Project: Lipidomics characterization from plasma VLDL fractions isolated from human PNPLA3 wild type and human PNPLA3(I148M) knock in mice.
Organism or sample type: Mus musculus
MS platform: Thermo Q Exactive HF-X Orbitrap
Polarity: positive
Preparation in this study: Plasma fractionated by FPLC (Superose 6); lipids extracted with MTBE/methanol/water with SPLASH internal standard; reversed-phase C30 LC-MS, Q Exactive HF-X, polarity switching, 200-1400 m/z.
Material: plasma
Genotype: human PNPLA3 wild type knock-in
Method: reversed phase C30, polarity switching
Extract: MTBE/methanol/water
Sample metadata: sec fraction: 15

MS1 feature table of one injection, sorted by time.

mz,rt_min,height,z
301.1981,25.60,2.0e5,-
225.2314,25.60,1.5e5,-
272.1834,25.60,1.4e5,-
244.0857,25.62,1.3e5,-
385.2309,25.62,1.2e5,-
224.9447,25.62,1.1e5,-
256.0870,25.63,2.8e5,-
228.0736,25.63,1.9e5,-
248.1616,25.63,1.8e5,-
246.1693,25.63,1.2e5,-
359.2152,25.65,2.3e5,-
274.1658,25.65,1.8e5,-
225.1955,25.65,1.4e5,-
261.1669,25.65,1.1e5,-
294.1672,25.66,2.6e5,-
285.2033,25.66,2.0e5,-
225.2336,25.66,1.5e5,-
252.2265,25.66,1.4e5,-
208.1555,25.66,1.2e5,-
223.1306,25.66,1.1e5,-
214.0500,25.66,1.1e5,-
262.1214,25.68,1.0e5,-
212.1200,25.70,4.7e5,-
302.1934,25.70,3.1e5,-
296.9707,25.70,2.6e5,-
296.1094,25.70,1.4e5,-
212.1140,25.70,1.2e5,-
242.1613,25.72,3.6e5,-
316.0018,25.72,2.2e5,-
245.0811,25.72,1.1e5,-
248.1058,25.74,3.3e5,-
225.0552,25.74,1.3e5,-
227.0905,25.75,4.1e5,-
294.1111,25.75,3.0e5,-
247.0498,25.75,2.5e5,-
220.0697,25.75,2.0e5,-
353.1239,25.75,1.6e5,-
250.1038,25.77,1.5e5,-
376.1641,25.77,1.3e5,-
204.0553,25.77,1.0e5,-
218.0715,25.78,4.1e5,-
399.2444,25.78,1.8e5,-
226.0499,25.78,1.2e5,-
351.1286,25.80,3.9e5,-
323.9316,25.86,1.5e5,-
224.0680,26.16,1.5e5,-
223.0150,26.17,1.3e5,-
291.0574,26.17,1.2e5,-
371.1700,26.36,1.2e5,-
417.1756,26.51,2.1e5,-
201.0084,26.81,4.9e5,-
570.4585,26.81,4.8e5,-
223.9885,26.81,4.3e5,-
256.0869,26.81,4.2e5,-
282.2793,26.81,3.9e5,-
223.0150,26.81,3.7e5,-
512.4165,26.81,3.7e5,-
681.6510,26.81,3.6e5,-
394.3532,26.81,3.5e5,-
468.3903,26.81,3.4e5,-
556.4429,26.81,3.3e5,-
614.4846,26.81,3.3e5,-
243.0196,26.81,3.3e5,-
415.3036,26.81,3.3e5,-
424.3636,26.81,3.2e5,-
371.2774,26.81,3.1e5,-
699.6047,26.81,3.1e5,-
205.1450,26.81,3.0e5,-
214.1300,26.81,2.8e5,-
685.6255,26.81,2.7e5,-
261.1307,26.81,2.6e5,-
203.1391,26.81,2.5e5,-
286.0247,26.81,2.4e5,-
305.1572,26.81,2.4e5,-
244.1406,26.81,2.4e5,-
600.4686,26.81,2.3e5,-
644.4954,26.81,2.2e5,-
380.3381,26.81,2.2e5,-
298.2742,26.81,2.2e5,-
266.2230,26.81,2.1e5,-
338.3417,26.81,2.0e5,-
400.3219,26.81,1.9e5,-
230.1245,26.81,1.8e5,-
331.1729,26.81,1.8e5,-
200.9962,26.81,1.7e5,-
227.0100,26.81,1.7e5,-
476.3069,26.81,1.6e5,-
216.1457,26.81,1.5e5,-
317.1570,26.81,1.5e5,-
211.1443,26.81,1.4e5,-
688.5213,26.81,1.4e5,-
207.1494,26.81,1.4e5,-
377.3264,26.81,1.3e5,-
353.1937,26.81,1.2e5,-
204.1344,26.81,1.2e5,-
225.1604,26.81,1.1e5,-
241.1549,26.81,1.0e5,-
243.2070,26.81,1.0e5,-
701.6196,27.25,3.2e5,1
205.1449,27.25,1.8e5,-
